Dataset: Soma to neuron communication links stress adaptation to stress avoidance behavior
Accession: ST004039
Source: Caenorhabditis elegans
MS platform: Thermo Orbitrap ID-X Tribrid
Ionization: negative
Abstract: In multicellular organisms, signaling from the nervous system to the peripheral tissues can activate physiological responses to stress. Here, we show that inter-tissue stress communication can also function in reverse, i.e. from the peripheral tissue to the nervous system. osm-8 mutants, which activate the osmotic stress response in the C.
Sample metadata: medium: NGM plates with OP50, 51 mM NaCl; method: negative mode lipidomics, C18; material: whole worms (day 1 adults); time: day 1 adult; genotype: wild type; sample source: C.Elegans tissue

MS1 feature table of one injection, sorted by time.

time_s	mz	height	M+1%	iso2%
235	934.5432	6.8e4	67	-
235	325.1293	6.7e4	-	-
235	597.4735	6.3e4	-	-
235	896.5286	5.7e4	-	-
237	439.1827	8.1e4	-	-
237	277.1808	5.7e4	-	-
237	429.2856	5.6e4	-	-
237	772.4760	5.5e4	-	-
237	951.5418	5.5e4	-	-
237	421.1717	5.4e4	-	-
237	854.5173	5.3e4	-	-
237	898.5442	5.3e4	-	-
238	303.2239	3.9e5	-	-
238	607.4731	1.8e5	-	-
238	467.2389	1.0e5	-	-
238	645.5099	1.0e5	-	-
238	744.4453	8.4e4	-	-
238	611.4890	6.8e4	-	-
238	390.1848	6.1e4	-	-
238	258.1062	5.7e4	-	-
238	611.4525	5.3e4	-	-
240	431.3164	5.4e5	26	-
240	491.3376	1.8e5	-	-
240	463.3276	1.4e5	-	-
240	313.0785	1.3e5	-	-
240	630.3771	1.2e5	-	-
240	609.4734	9.5e4	-	-
240	299.0263	8.0e4	-	-
240	842.4812	7.3e4	-	-
240	888.5233	6.6e4	-	-
240	457.2077	5.5e4	-	-
240	515.2859	5.3e4	-	-
241	506.3250	4.9e5	32	-
241	335.2204	4.2e5	-	-
241	461.3117	3.1e5	29	-
241	501.1287	1.8e5	-	-
241	649.1119	6.7e4	-	-
241	952.5531	6.7e4	-	-
241	469.3169	5.9e4	-	-
241	515.2493	5.4e4	-	-
243	608.3934	4.5e5	32	-
243	561.0954	1.4e5	-	-
243	784.4758	1.2e5	-	-
243	595.4940	8.1e4	-	-
244	435.1512	1.5e5	-	-
244	910.5440	1.4e5	61	-
244	511.4365	9.1e4	-	-
244	930.5679	7.7e4	-	-
244	872.5286	6.9e4	-	-
244	519.2444	6.9e4	-	-
244	390.3124	6.8e4	-	-
244	545.2966	5.6e4	-	-
246	376.1838	4.5e5	33	27
246	452.3144	4.4e5	-	-
246	359.1532	2.3e5	-	-
246	402.3221	2.0e5	-	-
246	509.4208	1.6e5	38	-
246	259.2430	1.6e5	-	-
246	679.4242	1.5e5	-	-
246	477.3207	1.2e5	-	-
246	541.3743	8.8e4	-	-
246	660.3878	7.9e4	-	-
246	301.0928	5.7e4	-	-
246	623.4891	5.6e4	-	-
246	457.1876	5.3e4	-	-
247	562.3124	3.1e5	-	-
247	429.3218	1.7e5	-	-
247	758.4607	1.2e5	-	-
247	844.4969	9.3e4	54	-
247	565.2864	8.0e4	-	-
247	641.4265	6.5e4	-	-
247	507.2446	5.9e4	-	-
249	469.3645	1.6e5	-	-
249	559.3505	9.4e4	-	-
249	457.2957	7.8e4	-	-
249	902.5401	6.9e4	-	-
249	786.4917	6.8e4	-	-
249	535.4365	6.1e4	-	-
249	827.4905	5.8e4	-	-
249	656.3930	5.6e4	-	-
250	506.3249	5.4e5	-	-
250	900.5382	1.7e5	-	-
250	898.5217	1.1e5	47	-
250	643.1557	6.9e4	-	-
252	279.2214	4.3e5	-	-
252	323.2203	3.1e5	-	-
252	569.1369	2.1e5	47	-
252	545.3693	7.2e4	-	-
252	473.2024	6.1e4	-	-
252	880.5335	5.8e4	-	-
252	495.4415	5.6e4	-	-
252	593.4786	5.2e4	-	-
253	372.3116	4.3e5	-	-
253	279.2431	4.0e5	-	-
253	329.2485	3.3e5	-	-
253	279.2461	1.6e5	-	-
253	481.4259	1.1e5	-	-
253	517.2652	9.5e4	-	-
253	465.3947	9.1e4	-	-
253	587.1475	7.2e4	-	-
